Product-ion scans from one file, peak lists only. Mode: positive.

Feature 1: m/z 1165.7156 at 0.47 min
strong (>30%): 441.2691 458.2996 546.3506 550.9465 671.9627 775.6844 916.5813 944.5608 1083.6843 1151.8054

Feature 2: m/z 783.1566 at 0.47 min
strong (>30%): 415.2560 458.3025 480.7104 483.6311 502.4775

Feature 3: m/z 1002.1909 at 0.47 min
strong (>30%): 441.2726 459.2844 485.2949 501.4506 529.3220 617.3594 740.2702 767.4734 872.5436

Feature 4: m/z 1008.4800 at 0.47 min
strong (>30%): 415.2543 441.2716 485.2964 503.3112 573.3504 810.4930 898.5613 943.5632
medium (5-30%): 414.2680 964.4064

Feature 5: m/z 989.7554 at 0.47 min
strong (>30%): 441.2731 459.2806 485.2989 529.3252 591.3671 634.4022 722.4504 898.5494 943.5659 987.6087

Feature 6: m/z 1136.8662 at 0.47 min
strong (>30%): 415.2549 441.2715 485.2975 529.3231 547.3426 590.3786 854.5355 942.5856 1092.6809
medium (5-30%): 749.4611

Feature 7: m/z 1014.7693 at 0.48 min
strong (>30%): 415.2560 441.2686 485.1508 498.5963 617.3856 719.7829 810.5186 811.4987 898.5632 943.5552

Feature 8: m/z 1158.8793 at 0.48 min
strong (>30%): 441.2717 458.3018 573.3514 601.8263 731.4481 855.5223 942.5889 980.3364 1004.6209 1118.6727

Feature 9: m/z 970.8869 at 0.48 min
strong (>30%): 415.2564 441.2710 485.2970 546.3540 696.4438 811.5034 872.5368 899.5679 942.5980 943.5787

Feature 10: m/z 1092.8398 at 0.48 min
strong (>30%): 415.2525 441.2719 458.2960 485.2966 529.3253 635.3928 810.5111 986.6111 1004.6182 1030.6343

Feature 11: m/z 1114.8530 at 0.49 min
strong (>30%): 441.2691 458.2966 485.3020 529.3257 591.3601 916.5654 1030.6392 1031.6235 1074.6719 1092.6858

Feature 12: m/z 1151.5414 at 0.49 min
strong (>30%): 441.2674 458.2975 485.2968 613.5896 987.5969

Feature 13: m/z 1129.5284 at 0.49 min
strong (>30%): 441.2729 459.2810 722.4480 766.4767 767.4728 776.6210 810.5086 832.2171 978.6168 987.5885

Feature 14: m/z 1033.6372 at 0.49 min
strong (>30%): 415.2547 441.2704 458.2993 485.2961 502.3227 547.3348 573.3524 722.4526 723.4504 987.6047

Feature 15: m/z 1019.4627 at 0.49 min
strong (>30%): 414.2696 441.2719 476.3055 547.3378 661.3948 723.4441 855.5327 872.5518 916.5727 987.6268

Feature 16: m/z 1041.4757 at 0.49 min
strong (>30%): 441.2679 485.2978 652.4159 678.4264 766.4833 811.4979 855.5248 942.5856 986.6187 1004.6241

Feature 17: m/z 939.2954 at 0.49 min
strong (>30%): 414.2747 415.2572 441.2703 459.2839 485.2993 529.3211 547.3384 573.3510 678.4265 784.4985

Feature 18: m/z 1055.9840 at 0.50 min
strong (>30%): 414.2699 441.2682 458.2982 485.2980 502.3265 617.3730 749.4691 969.5854 1004.6196 1048.6545

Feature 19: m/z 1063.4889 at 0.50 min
strong (>30%): 415.2575 441.2701 485.2998 573.3527 678.4335 854.5355 943.5795 960.6052 987.5988 1048.6489

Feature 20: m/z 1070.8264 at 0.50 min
strong (>30%): 415.2559 441.2725 458.2980 485.2968 529.3228 679.4186 766.4832 828.5194 987.5946 1031.6278

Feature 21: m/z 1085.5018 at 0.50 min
strong (>30%): 441.2700 485.2957 529.3231 617.3807 766.4816 855.5316 942.5835 986.6132 1075.6707 1081.0116

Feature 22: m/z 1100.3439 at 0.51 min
strong (>30%): 441.2718 529.3251 573.3521 591.3612 722.4459 986.6066 1075.6951
medium (5-30%): 414.2693 485.3695 657.6128

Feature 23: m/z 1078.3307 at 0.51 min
strong (>30%): 414.2695 441.2714 485.2979 661.4064 766.4783 767.4727 810.4971 811.4988 898.5538 960.6053

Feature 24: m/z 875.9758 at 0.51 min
strong (>30%): 415.2535 441.2725 459.2828 480.8082 485.3017 488.3969 503.3117 573.3531 715.9231 872.5391

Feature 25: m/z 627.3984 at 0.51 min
strong (>30%): 415.2555 441.2725 459.2813 503.3106 547.3345 591.3607
medium (5-30%): 460.2868 545.3212 550.2233 573.3530

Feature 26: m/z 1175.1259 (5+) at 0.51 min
strong (>30%): 441.2695 485.2852 874.6448 1206.7141 1483.2716 2328.0093

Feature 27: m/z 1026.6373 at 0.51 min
strong (>30%): 415.2540 441.2723 459.2825 529.3235 547.3349 635.3948 811.5081 854.5336 872.7179 943.5858

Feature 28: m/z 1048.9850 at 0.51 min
strong (>30%): 485.2950 502.3198 546.3542 547.3390 617.3811 811.4939 852.8543 854.5510 855.5287 987.6118

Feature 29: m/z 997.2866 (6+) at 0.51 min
strong (>30%): 414.2694 415.2527 459.2816 591.3645 854.5451 1163.7020 1260.2705 1312.8118 1800.2169 4215.1680

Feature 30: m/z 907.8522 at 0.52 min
strong (>30%): 441.2663 520.3371 589.3810 606.8690 634.4070 661.3944 785.0201 809.9579

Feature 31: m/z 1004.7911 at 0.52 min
strong (>30%): 458.2991 459.2755 573.3474 811.4816 865.2614

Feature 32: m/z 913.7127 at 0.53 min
strong (>30%): 415.2548 485.2991 664.4204 684.7614 784.4882 810.5176 872.5621 872.7188

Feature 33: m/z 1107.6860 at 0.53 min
strong (>30%): 458.0705 576.3740 1089.3539

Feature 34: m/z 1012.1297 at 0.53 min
strong (>30%): 409.7005 441.2710 507.7942 898.5634

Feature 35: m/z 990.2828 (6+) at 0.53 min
strong (>30%): 441.2730 743.6587 767.4820 872.5434 899.5562 986.6219 1163.7212 1392.0677 4489.5903 5442.8120

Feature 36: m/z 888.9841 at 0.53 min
strong (>30%): 421.2657 458.2888 503.3085 567.6851 624.7681 689.1547

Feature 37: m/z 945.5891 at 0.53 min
strong (>30%): 403.3386 441.2725 476.3038 485.2925 500.8970 600.4977 708.0098 899.5424 943.5692

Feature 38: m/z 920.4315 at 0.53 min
strong (>30%): 407.7122 459.2842 503.3051 529.3189 558.2567 746.9578

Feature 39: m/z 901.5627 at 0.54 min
strong (>30%): 429.2865 602.2618 661.3795 850.4410 899.5512

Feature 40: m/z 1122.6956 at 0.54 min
strong (>30%): 441.2696 551.0292 943.5688 1014.6509

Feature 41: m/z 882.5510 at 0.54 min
strong (>30%): 420.5227 431.4998 441.2679 517.1258 837.5578

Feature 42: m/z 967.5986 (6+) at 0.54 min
strong (>30%): 426.0674 485.3044 502.6107 527.4316 1000.0520 1507.3309

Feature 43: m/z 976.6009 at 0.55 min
strong (>30%): 601.5192 689.3604 822.0369 885.2068 967.0521

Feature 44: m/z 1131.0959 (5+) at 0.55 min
strong (>30%): 534.1788 550.4679 604.4595 794.6431 1121.3812 1471.8724 1590.9650 2570.7791

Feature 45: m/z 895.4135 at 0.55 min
strong (>30%): 428.1504 464.0177 665.4888 721.6938

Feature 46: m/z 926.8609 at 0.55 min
strong (>30%): 587.4592

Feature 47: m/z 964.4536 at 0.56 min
strong (>30%): 590.6812 833.0599 871.6971

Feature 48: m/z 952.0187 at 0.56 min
strong (>30%): 499.9361 514.8413 519.3047

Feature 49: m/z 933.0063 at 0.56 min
strong (>30%): 402.2752 480.2502

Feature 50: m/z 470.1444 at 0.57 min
strong (>30%): 89.0593 96.9534 127.0989 133.0865 147.8576 375.1475 376.8510 386.0987 392.9883 396.7374

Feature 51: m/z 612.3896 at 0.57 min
strong (>30%): 403.1023 445.0362

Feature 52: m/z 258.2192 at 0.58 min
strong (>30%): 104.1069
weak (<5%): 124.9997 184.0731

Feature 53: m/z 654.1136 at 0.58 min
strong (>30%): 605.7870

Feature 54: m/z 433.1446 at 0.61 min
strong (>30%): 280.0923 375.0397
medium (5-30%): 90.9768 104.1071 158.9645 198.9745 221.0189 226.9521 228.9568 374.0371

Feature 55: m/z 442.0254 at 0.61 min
strong (>30%): 374.0374
weak (<5%): 169.9861

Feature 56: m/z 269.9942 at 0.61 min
strong (>30%): 134.0190

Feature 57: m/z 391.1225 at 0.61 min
strong (>30%): 254.8995 280.0923
medium (5-30%): 120.0035 186.9119 221.0186 322.8872
weak (<5%): 104.1070

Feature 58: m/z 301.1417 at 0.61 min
strong (>30%): 96.9220 164.9304 186.9120 254.8994 301.1417
medium (5-30%): 180.9043 204.9228
weak (<5%): 164.0300 165.9881 198.9755

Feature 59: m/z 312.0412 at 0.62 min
strong (>30%): 176.0659 184.9379 244.0111
medium (5-30%): 164.9301 168.9638 176.0085 176.0292 176.0410 228.0374 244.8700

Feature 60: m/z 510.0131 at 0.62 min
strong (>30%): 374.0375
medium (5-30%): 390.0098 396.0186

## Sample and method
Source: Homo sapiens
Instrument: Thermo Q Exactive Orbitrap
Preparation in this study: Monophasic extraction from cell plates with butanol-methanol 1:1; reversed-phase Acquity CSH C18 (100 x 2.1 mm, 1.7 um) LC, Thermo Q Exactive Orbitrap, positive mode.
Genotype: THEM6 knockout 2 (CRISPR)
Extract: butanol-methanol 1:1
Material: prostate cancer cells
Strain: 22Rv1
Sample: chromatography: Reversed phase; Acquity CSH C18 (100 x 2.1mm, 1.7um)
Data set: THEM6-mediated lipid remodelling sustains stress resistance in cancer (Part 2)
